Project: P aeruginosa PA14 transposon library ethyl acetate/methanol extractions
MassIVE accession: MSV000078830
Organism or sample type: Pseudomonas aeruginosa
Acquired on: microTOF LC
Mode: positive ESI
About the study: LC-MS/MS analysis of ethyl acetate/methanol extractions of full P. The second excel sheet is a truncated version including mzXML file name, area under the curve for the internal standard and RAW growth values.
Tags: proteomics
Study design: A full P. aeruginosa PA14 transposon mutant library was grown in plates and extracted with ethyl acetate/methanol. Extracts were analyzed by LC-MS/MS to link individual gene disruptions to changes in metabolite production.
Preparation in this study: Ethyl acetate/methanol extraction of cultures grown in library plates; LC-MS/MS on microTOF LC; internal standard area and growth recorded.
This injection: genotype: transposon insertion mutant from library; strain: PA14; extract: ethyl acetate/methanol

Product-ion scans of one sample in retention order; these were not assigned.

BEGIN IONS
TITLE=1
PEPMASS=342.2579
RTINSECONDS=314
81.0667 13
158.0626 33
159.0685 100
162.0547 19
172.0793 96
175.0637 21
176.0717 20
183.0667 36
184.0742 20
198.0939 22
199.0927 14
200.1164 17
202.1204 13
214.0980 17
225.1135 16
226.1283 13
238.1208 13
252.1408 18
280.1876 13
324.2438 14
325.2388 13
340.2255 51
END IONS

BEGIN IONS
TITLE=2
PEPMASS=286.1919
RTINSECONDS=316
121.1043 9
134.0517 7
146.0586 31
147.0681 40
152.0651 8
158.0617 8
174.0566 15
175.0634 100
176.0684 10
184.0766 9
186.0560 100
187.0563 15
188.0664 29
189.0678 12
198.0897 8
200.0792 21
214.0908 12
215.0899 7
216.1194 8
230.1232 8
247.1529 7
277.2925 7
END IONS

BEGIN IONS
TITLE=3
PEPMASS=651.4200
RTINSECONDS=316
97.0580 4
111.0464 19
112.1236 7
121.1113 6
129.0587 7
135.1152 10
153.1268 75
156.1320 11
171.1400 100
172.1503 9
173.1458 10
183.0634 9
195.0691 6
213.0755 7
221.0859 7
239.0910 12
289.1994 7
326.2470 8
359.2701 7
478.2661 6
587.1517 5
END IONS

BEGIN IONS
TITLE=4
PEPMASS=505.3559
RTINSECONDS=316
97.0667 5
107.0870 3
111.1174 4
135.1177 24
153.1293 100
154.1328 6
171.1393 53
172.1443 4
END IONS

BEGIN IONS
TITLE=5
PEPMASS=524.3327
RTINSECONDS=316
71.0501 10
98.9746 16
107.0859 11
125.1354 10
135.1165 14
153.1299 60
171.1388 90
203.0493 9
209.0842 8
211.1332 100
227.0913 11
245.0495 9
269.1022 10
288.1164 8
317.1263 8
357.1923 84
363.2439 8
366.7510 8
381.2639 97
415.2461 18
419.2110 8
433.2385 9
END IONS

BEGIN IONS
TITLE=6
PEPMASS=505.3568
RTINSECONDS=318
83.0861 3
97.0675 7
111.1151 6
135.1175 22
153.1278 100
154.1326 9
171.1384 35
END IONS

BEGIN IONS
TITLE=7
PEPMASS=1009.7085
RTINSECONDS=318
111.0462 5
135.1182 9
147.0670 3
153.1284 64
154.1299 10
171.1389 100
172.1426 15
189.1484 33
190.1466 5
239.0938 4
257.0993 3
275.1127 14
293.1280 9
323.2539 4
341.2693 11
342.2730 7
359.2780 17
360.2877 4
END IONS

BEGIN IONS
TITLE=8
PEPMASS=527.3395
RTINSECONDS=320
129.0655 5
137.1388 5
153.1197 5
169.0545 7
172.1403 4
187.0601 7
209.0836 6
211.1302 44
227.1060 5
239.1929 4
283.1494 5
284.1585 4
286.1821 6
305.1407 6
329.1537 10
330.1627 7
357.1893 65
363.2427 15
381.2590 100
382.2619 15
383.1771 7
413.2279 5
END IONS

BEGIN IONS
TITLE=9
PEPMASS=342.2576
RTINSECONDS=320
135.1234 15
159.0655 100
162.0575 14
172.0774 77
173.0782 21
175.0617 44
183.0678 25
186.0632 21
187.1037 14
188.0634 15
190.0183 15
200.1042 41
214.0851 13
215.1453 14
230.1322 22
240.1304 17
245.1343 19
254.1557 16
282.1849 14
295.1801 15
324.2298 55
340.2175 45
END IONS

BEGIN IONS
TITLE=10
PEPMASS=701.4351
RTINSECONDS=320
136.1181 11
169.0517 15
196.0757 11
201.0787 9
211.1331 51
212.1640 10
315.1003 62
316.1142 15
333.1111 27
334.1240 10
357.1840 11
377.2114 11
383.6763 14
409.2935 100
410.2886 30
451.3195 10
467.2192 12
503.2460 25
529.7930 12
531.2721 17
532.2754 11
555.3562 30
END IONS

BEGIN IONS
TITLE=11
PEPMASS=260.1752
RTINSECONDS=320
146.0623 18
147.0681 100
159.0681 28
175.0643 68
176.1047 16
186.0552 44
187.0601 18
188.0694 46
201.1781 22
242.1496 19
258.1810 24
END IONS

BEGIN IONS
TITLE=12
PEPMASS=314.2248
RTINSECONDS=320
112.0895 20
118.0650 15
146.0607 35
147.0688 17
159.0761 23
161.0437 14
162.0483 18
170.0918 14
174.0523 43
175.0615 100
184.0786 13
186.0599 31
188.0694 38
198.0923 13
199.0771 23
200.0766 26
210.0894 16
221.7776 19
260.0548 15
263.1063 14
284.2043 20
312.2218 83
END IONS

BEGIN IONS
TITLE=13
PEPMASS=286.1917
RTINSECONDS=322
112.0221 5
130.0668 5
146.0591 16
147.0638 9
155.0741 4
160.0851 6
167.0687 4
173.1035 4
175.0648 38
176.0724 8
186.0579 100
187.0622 8
188.0730 42
189.0795 4
190.0887 4
197.0857 4
198.0892 6
200.0757 6
201.0788 12
202.0743 11
212.0991 4
260.1681 4
END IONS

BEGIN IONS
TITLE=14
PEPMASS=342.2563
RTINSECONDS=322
147.0682 18
159.0675 100
161.0438 15
162.0597 22
172.0734 43
173.0737 16
175.0687 24
184.0759 19
185.0812 13
186.0874 19
187.0981 17
188.0681 14
196.0787 18
200.1155 24
230.1130 21
231.1197 16
240.2354 21
242.1167 16
244.1413 38
254.1579 14
258.9666 22
324.2383 74
END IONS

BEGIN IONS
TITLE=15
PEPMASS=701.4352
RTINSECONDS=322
85.0274 8
169.0518 22
171.0800 9
187.0690 8
208.0711 8
211.1382 23
239.1601 17
313.1426 7
315.1048 100
316.1086 16
333.1122 11
335.1153 11
345.7111 8
409.2892 75
410.2904 29
411.3127 8
433.1711 8
503.2596 26
504.2519 13
505.2602 8
555.3405 45
556.3562 10
END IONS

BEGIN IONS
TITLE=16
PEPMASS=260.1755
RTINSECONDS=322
147.0641 26
148.0713 11
175.0652 100
177.0589 11
182.8043 7
184.0820 10
188.0688 33
190.0753 11
214.1276 9
END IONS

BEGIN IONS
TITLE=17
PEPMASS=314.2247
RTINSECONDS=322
146.0650 18
148.0777 17
160.0746 21
172.0735 14
174.0554 23
175.0652 100
176.0658 35
183.0630 16
185.0866 15
186.0661 30
187.0690 18
188.0694 89
189.0795 40
199.0952 22
202.0833 67
210.0988 15
212.1084 15
214.1022 17
258.1466 15
272.1889 15
296.3203 19
312.2127 32
END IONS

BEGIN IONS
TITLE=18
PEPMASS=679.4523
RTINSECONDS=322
111.0554 8
135.1201 15
153.1287 67
154.1314 9
163.1492 39
164.1554 13
171.0726 7
171.1393 86
172.1458 10
181.1611 88
182.1644 10
189.1529 10
199.1687 100
200.1692 9
201.0767 7
217.1754 9
239.0919 14
240.0941 7
257.1050 12
275.1162 12
293.1223 24
369.2935 8
END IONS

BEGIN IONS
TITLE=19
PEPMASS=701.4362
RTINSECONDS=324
85.0293 5
169.0479 5
186.0332 6
211.1299 11
212.1365 6
239.1599 5
253.0619 4
315.1046 82
316.1108 10
333.1078 14
334.1113 8
357.1764 7
385.2247 9
409.2923 100
410.2887 16
503.2448 25
504.2638 7
520.8677 5
530.8949 5
531.2827 8
555.3490 30
556.3564 11
END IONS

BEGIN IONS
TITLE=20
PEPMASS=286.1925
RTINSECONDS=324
132.0444 5
146.0610 23
147.0655 9
158.0614 5
159.0705 5
161.0521 5
162.0486 5
173.0785 6
174.0526 22
175.0642 91
176.0682 16
184.0822 6
185.0792 15
186.0547 100
187.0794 5
188.0706 19
189.0754 11
198.0936 4
200.0775 7
202.0827 7
214.0995 5
270.1948 6
END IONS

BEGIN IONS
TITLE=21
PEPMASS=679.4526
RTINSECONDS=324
85.0309 8
111.0480 9
129.0547 8
135.1177 24
136.1199 9
147.0704 7
153.0558 16
153.1290 92
163.1489 55
164.1524 9
171.0684 9
171.1393 84
172.1438 14
181.1585 75
182.1608 8
199.1681 100
200.1729 20
213.0798 9
217.1806 8
239.0909 15
257.1053 10
275.1136 9
END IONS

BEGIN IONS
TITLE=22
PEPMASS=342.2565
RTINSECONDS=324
159.0679 100
172.0793 26
174.0755 17
175.0629 16
176.0682 26
184.0783 29
186.0643 21
188.0725 42
191.0481 14
198.0960 16
199.1000 14
200.1027 28
213.1124 13
226.1276 25
228.1353 13
230.1184 17
238.1200 13
245.1348 14
282.1854 12
296.3316 13
324.2336 30
324.6963 13
END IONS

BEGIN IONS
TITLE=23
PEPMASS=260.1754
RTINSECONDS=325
146.0601 50
147.0703 48
159.0603 35
175.0605 100
176.0667 49
186.0635 43
188.0731 54
189.1498 18
217.1136 23
258.1529 17
END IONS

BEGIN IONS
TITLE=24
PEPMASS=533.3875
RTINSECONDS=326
81.0721 7
95.0882 14
97.0670 7
105.0703 12
114.0619 6
123.0759 7
125.1222 9
133.1010 9
135.1168 17
136.1181 8
137.1331 24
153.1283 100
155.1334 8
156.1395 8
161.1321 45
163.1618 7
171.1387 33
172.1393 8
179.1466 30
180.1425 7
487.3121 7
531.3865 13
END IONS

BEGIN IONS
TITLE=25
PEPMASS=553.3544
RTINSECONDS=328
169.0432 12
172.0900 11
180.9816 11
187.0600 14
211.1301 54
212.1359 19
221.1040 9
229.1467 14
239.1533 11
268.1653 11
310.1939 10
355.1847 12
357.1888 100
358.1873 12
383.2017 13
407.2780 77
408.2741 22
409.2855 19
410.2915 8
450.2230 8
450.7506 8
511.0932 8
END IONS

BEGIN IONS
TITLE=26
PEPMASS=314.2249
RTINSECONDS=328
102.0928 8
124.0961 8
146.0498 12
147.0722 9
159.0659 11
160.0341 10
161.0921 10
174.0558 11
175.0641 100
176.0598 9
186.0567 37
188.0727 36
189.0879 8
203.0845 11
213.0932 9
213.1584 8
228.1251 8
260.0649 7
296.3308 9
301.2226 19
311.2276 10
312.2012 19
END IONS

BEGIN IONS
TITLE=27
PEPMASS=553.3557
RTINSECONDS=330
127.0317 9
169.0463 12
180.9562 7
187.0603 10
188.0642 9
198.0892 8
211.1294 45
244.1276 9
261.1664 8
295.1255 9
303.1067 7
305.1520 9
317.1487 8
357.1918 100
358.1948 15
359.1968 7
383.2061 8
397.7368 9
406.0811 11
407.2812 66
408.2926 12
409.2929 20
END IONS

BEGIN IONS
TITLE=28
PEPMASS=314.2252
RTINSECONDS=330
122.9770 30
146.0549 24
147.0759 48
159.0682 28
163.0561 39
174.0580 50
175.0647 59
186.0504 54
188.0693 100
189.0532 38
199.0869 33
209.0745 23
214.0903 40
215.0894 32
216.1189 36
228.1062 31
230.1517 41
272.1994 32
278.1629 23
296.2106 29
312.1959 60
312.2860 26
END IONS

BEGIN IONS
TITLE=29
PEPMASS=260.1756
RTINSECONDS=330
117.0561 14
118.0651 11
130.0668 15
146.0586 24
147.0682 18
148.0670 14
175.0626 100
176.0680 18
186.0549 11
187.0603 17
189.0912 11
200.1021 16
258.1569 9
END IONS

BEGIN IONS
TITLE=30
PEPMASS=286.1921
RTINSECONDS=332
130.0593 8
132.0440 8
146.0616 13
147.0702 13
159.0858 7
160.0744 8
171.9060 5
172.0816 6
174.0506 9
175.0646 100
176.0711 11
183.0626 6
185.0880 12
186.0559 49
187.0582 9
188.0690 44
189.0749 13
200.0686 23
202.0976 10
227.0961 6
235.1191 9
266.1440 10
END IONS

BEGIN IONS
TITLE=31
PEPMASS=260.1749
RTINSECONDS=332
91.0546 10
119.0781 7
130.0666 10
146.0604 16
147.0663 14
158.0646 8
162.0562 8
175.0629 100
176.0637 7
177.0671 5
186.0815 6
188.0638 10
189.0879 6
190.0884 6
202.0829 7
203.0900 7
258.1490 11
END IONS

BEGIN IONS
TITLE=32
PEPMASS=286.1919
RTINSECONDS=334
144.0840 9
146.0623 13
147.0709 12
159.0678 8
160.0768 9
174.0520 20
175.0611 71
176.0697 37
184.1047 10
186.0553 100
187.0573 9
188.0741 41
189.0762 14
196.0754 12
198.0907 10
200.1485 9
201.0783 14
212.1079 7
244.1543 8
268.1755 8
284.2118 10
284.3300 8
END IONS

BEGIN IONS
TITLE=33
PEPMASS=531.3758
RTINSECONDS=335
81.0712 8
83.0872 5
95.0871 16
96.0913 5
105.0701 7
107.0892 6
109.1016 7
111.1130 9
119.0873 9
133.0998 16
135.1182 30
137.1349 22
153.1288 100
154.1296 4
155.1469 7
161.1330 45
162.1358 7
163.1514 7
171.1389 42
179.1434 45
181.1622 10
197.1479 4
END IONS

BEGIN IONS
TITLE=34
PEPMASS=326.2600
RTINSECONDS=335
124.9637 15
143.0072 21
158.0565 22
159.0706 24
172.0808 39
173.0779 51
184.0124 13
184.0770 42
185.0860 100
187.0685 24
190.0356 27
198.0977 16
203.0990 17
222.1096 21
235.0603 17
244.1669 18
273.1355 19
283.2777 14
310.8226 22
END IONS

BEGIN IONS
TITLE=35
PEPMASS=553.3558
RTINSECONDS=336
170.0563 8
175.0632 10
187.0631 9
193.1153 8
211.1318 56
213.1404 8
237.1474 10
270.1949 7
286.1864 7
313.1299 7
331.1254 8
357.1909 100
358.1885 8
359.2036 7
385.2167 17
401.0876 7
407.2741 82
408.2871 20
409.2914 30
437.2281 6
535.3250 6
537.3473 6
END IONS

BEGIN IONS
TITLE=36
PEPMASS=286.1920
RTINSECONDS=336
146.0652 12
147.0638 27
159.0640 13
162.0568 11
173.0786 9
174.0496 17
175.0648 69
176.0698 24
184.0775 10
186.0570 100
187.0582 15
188.0715 40
189.0838 19
200.0711 16
201.0791 8
202.0860 20
212.1551 8
214.0906 8
228.1065 10
244.1479 10
254.1582 11
284.3418 11
END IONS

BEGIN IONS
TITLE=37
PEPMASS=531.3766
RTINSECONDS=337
81.0691 8
85.0334 8
95.0884 23
98.1014 9
105.0742 9
109.0977 11
111.0508 9
135.1175 24
136.1258 9
137.1336 47
141.0934 10
151.1467 9
153.1263 100
154.1338 12
155.1399 15
161.1301 14
163.1477 21
171.1374 39
179.1461 22
181.1589 50
199.1689 19
343.7588 13
END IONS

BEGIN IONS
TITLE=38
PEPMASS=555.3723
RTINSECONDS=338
109.1069 20
169.0476 40
187.0638 28
211.1330 55
237.1445 17
239.1618 60
240.1655 21
250.1801 19
302.9847 17
357.1891 90
358.1994 30
383.2094 42
385.2220 69
407.2757 41
408.2840 28
409.2976 85
410.2871 35
412.2506 17
452.2524 20
535.3538 20
537.4057 17
553.3417 100
END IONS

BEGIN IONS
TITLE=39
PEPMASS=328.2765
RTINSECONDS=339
122.1091 7
146.0266 6
159.0650 19
160.0714 5
165.0563 5
168.0836 11
172.0732 24
173.0909 8
184.0742 29
185.0807 16
186.0852 13
187.0952 9
189.0445 5
214.1183 6
232.0995 8
263.1169 5
326.2450 100
END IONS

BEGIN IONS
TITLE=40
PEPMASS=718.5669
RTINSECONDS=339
137.1315 10
154.0915 13
155.1376 9
166.0076 10
225.1413 12
237.2256 24
265.2546 16
266.2694 12
282.2816 18
313.2668 11
315.1112 28
316.1049 9
321.2823 10
341.3047 11
380.1639 9
423.2918 15
549.4861 10
575.5078 28
577.5161 100
578.5318 48
715.4347 11
716.4320 12
END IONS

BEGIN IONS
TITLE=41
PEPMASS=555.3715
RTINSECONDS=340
187.0516 15
188.0554 14
209.0929 10
211.1275 75
212.1363 9
239.1595 61
242.1398 12
244.1674 9
259.3155 14
270.1811 8
309.2409 10
357.1847 96
358.1786 9
382.8032 10
385.2250 20
407.2894 9
409.0794 10
409.2921 100
410.2905 15
411.1964 12
521.3182 9
553.3477 12
END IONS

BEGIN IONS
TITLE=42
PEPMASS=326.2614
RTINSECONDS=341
102.0930 37
118.0720 31
120.0436 31
146.0265 23
158.0649 39
159.0632 33
160.0666 34
171.0383 36
172.0752 53
173.0529 31
183.1061 29
184.0774 89
185.0846 100
186.0852 25
202.1015 23
245.1046 33
246.1135 27
255.1242 19
263.1168 35
290.2077 21
324.2367 37
END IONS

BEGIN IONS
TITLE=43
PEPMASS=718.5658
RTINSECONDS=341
109.0935 11
153.1198 10
237.2256 18
239.2371 7
240.2491 7
247.2448 8
282.2815 9
308.2857 8
340.3044 10
341.2457 8
346.2802 8
358.0018 8
363.1701 9
381.2956 8
420.2548 8
454.2767 7
575.5103 6
575.6389 7
577.5154 100
578.5143 33
579.5221 20
667.7548 10
END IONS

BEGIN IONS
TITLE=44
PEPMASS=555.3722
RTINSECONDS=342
169.0436 7
187.0555 9
211.1279 53
212.1379 6
239.1617 22
258.1775 5
283.0532 8
298.0676 5
313.1089 5
314.0910 5
357.1906 100
358.1906 12
367.2143 5
370.1394 6
379.1580 8
385.2209 28
409.2932 84
410.2954 29
411.2920 9
425.7215 7
437.2169 10
535.3622 5
END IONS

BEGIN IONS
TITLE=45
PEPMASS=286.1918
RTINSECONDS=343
103.0613 10
146.0574 29
147.0683 31
158.0570 9
159.0728 17
174.0493 30
175.0634 91
176.0675 18
177.0421 12
184.0735 21
186.0560 100
187.0603 32
188.0687 39
189.0745 19
200.0560 10
202.0866 18
226.1275 20
229.1086 10
240.1702 14
256.1740 10
284.1911 11
284.3416 8
END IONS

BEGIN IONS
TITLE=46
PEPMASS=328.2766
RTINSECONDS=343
83.0874 12
159.0682 38
172.0754 50
173.0744 14
184.0803 86
185.0774 24
188.0817 10
195.0687 15
198.0983 11
209.0930 9
216.2221 10
217.0383 13
237.1177 14
245.1047 12
255.1345 11
257.0828 10
270.2470 9
273.1363 9
289.2747 13
291.1533 10
326.2457 100
326.3867 13
END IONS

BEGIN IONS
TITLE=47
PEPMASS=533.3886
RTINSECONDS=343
81.0722 6
85.0274 7
93.0653 6
101.0588 6
107.0874 10
111.0865 10
115.0828 9
123.1184 10
125.0995 7
135.1158 46
153.1286 100
154.1318 11
155.1298 6
157.1344 10
163.1480 82
164.1548 9
171.1392 60
181.1582 75
182.1612 34
189.1409 9
199.1683 59
531.3839 9
END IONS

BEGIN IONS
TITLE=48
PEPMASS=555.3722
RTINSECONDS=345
169.0492 13
172.1487 9
187.0602 8
196.0133 6
211.1306 69
212.1269 8
237.1273 8
239.1677 22
263.1787 7
313.0861 11
325.0979 8
357.1880 78
358.1915 22
359.1808 6
385.2148 20
409.2936 100
410.2976 29
411.2157 13
413.2280 6
437.2266 7
537.3409 6
553.3324 10
END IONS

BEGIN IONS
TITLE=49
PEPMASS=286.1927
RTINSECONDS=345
129.0583 6
144.0843 6
146.0623 10
147.0681 7
150.0591 5
160.0746 5
161.0438 5
172.0818 9
174.0570 5
175.0629 81
176.0658 7
185.0934 7
186.0585 100
187.0640 6
188.0714 15
189.0754 7
200.0677 6
201.0787 4
202.0897 11
216.1001 4
255.1648 7
284.1693 4
END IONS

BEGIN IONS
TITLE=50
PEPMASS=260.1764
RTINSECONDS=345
147.0717 52
158.0648 47
159.0681 31
160.1068 33
175.0594 61
176.0696 78
186.0860 45
187.0602 45
188.0701 100
189.0794 44
230.1226 55
244.1275 42
245.1643 30
246.2034 31
END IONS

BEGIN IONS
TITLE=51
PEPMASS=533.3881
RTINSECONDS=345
69.0708 9
81.0721 5
85.1038 4
97.0676 7
107.0880 7
109.1019 7
111.0796 5
125.0994 12
135.1174 14
136.1290 5
144.1225 4
153.1284 100
154.1335 7
163.1499 70
171.1382 49
172.1487 6
181.1585 43
182.1659 16
199.1702 35
283.0851 6
301.8649 5
531.3945 6
END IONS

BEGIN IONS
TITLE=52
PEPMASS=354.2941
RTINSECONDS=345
157.1127 28
159.0659 100
172.0760 68
173.0782 41
184.0820 28
186.0851 26
200.1128 26
228.1362 44
230.0452 33
239.0747 34
287.2507 24
299.1688 28
312.2520 28
352.2683 51
END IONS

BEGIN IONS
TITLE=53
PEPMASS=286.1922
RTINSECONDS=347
115.0580 7
120.0542 6
132.0443 7
143.0686 9
146.0682 14
147.0688 18
158.0621 8
159.0683 6
172.0736 6
173.0784 7
175.0649 100
177.0675 9
184.0719 11
186.0544 69
187.0627 13
188.0709 43
200.0705 14
201.0789 6
202.0880 9
214.0876 6
216.1753 8
230.1228 6
END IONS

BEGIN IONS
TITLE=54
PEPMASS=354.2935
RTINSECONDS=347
159.0662 55
160.0748 64
172.0773 100
173.0868 38
186.0967 43
198.0893 72
214.1278 48
239.1341 52
241.1491 43
256.1638 33
270.1842 67
296.1340 43
298.2107 57
336.3886 43
338.3672 40
352.2716 41
END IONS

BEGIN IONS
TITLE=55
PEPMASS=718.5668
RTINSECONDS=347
67.0570 10
95.0883 8
109.1002 9
125.1352 11
126.1425 9
191.1801 8
205.2033 6
239.2463 12
247.2349 6
282.2690 16
283.2785 19
308.2890 10
313.2625 17
328.6592 8
340.3046 7
371.2317 9
466.2008 9
575.4987 20
577.5189 100
578.5177 24
579.5257 13
708.9568 7
END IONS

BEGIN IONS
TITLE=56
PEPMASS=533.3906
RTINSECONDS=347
81.0722 4
83.0850 5
95.0883 7
97.0692 4
107.0870 6
109.1027 4
111.0880 4
125.0960 3
135.1169 29
139.1091 3
153.1292 100
154.1348 4
157.1208 8
163.1500 52
164.1517 10
165.1561 5
171.1383 40
172.1405 6
181.1597 77
182.1594 21
191.0215 3
199.1696 41
END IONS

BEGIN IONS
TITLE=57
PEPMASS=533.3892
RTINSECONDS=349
83.0877 6
93.0729 3
95.0874 5
97.0677 3
109.1021 5
110.1078 3
111.0889 4
129.0959 7
135.1204 18
136.1256 5
153.1285 100
154.1335 7
163.1487 54
164.1548 8
171.1395 36
172.1431 5
181.1593 62
182.1636 10
199.1700 53
200.1761 6
END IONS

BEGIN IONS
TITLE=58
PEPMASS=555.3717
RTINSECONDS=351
128.0392 9
155.1453 11
169.0462 10
170.0475 8
187.0513 10
211.1316 50
212.1317 8
239.1622 20
254.1677 9
257.1295 9
260.1575 12
261.0939 10
298.2321 13
331.1361 10
357.1886 64
359.1842 9
369.1706 9
385.2099 11
409.2932 100
410.2905 12
462.1487 8
538.3362 9
END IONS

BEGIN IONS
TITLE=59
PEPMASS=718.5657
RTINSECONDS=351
95.0819 8
109.1000 7
121.1038 6
145.1035 6
205.1847 8
239.2348 13
247.2344 6
266.2551 7
282.2780 18
283.2832 5
308.2828 9
313.2663 11
339.2836 6
354.2364 5
385.1758 7
388.0458 6
419.2356 6
480.3156 5
575.4996 12
577.5145 100
578.5197 42
579.5215 8
END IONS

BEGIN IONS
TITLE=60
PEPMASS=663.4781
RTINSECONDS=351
147.1144 8
232.1185 10
240.1401 8
251.0576 13
273.1884 7
315.2437 7
322.1964 8
327.0774 7
365.1401 7
383.1440 46
384.1407 24
385.2634 7
408.2155 7
439.2083 24
440.1912 7
495.2614 100
496.2649 39
551.3187 65
552.3214 16
558.5771 7
607.3910 25
608.3957 14
END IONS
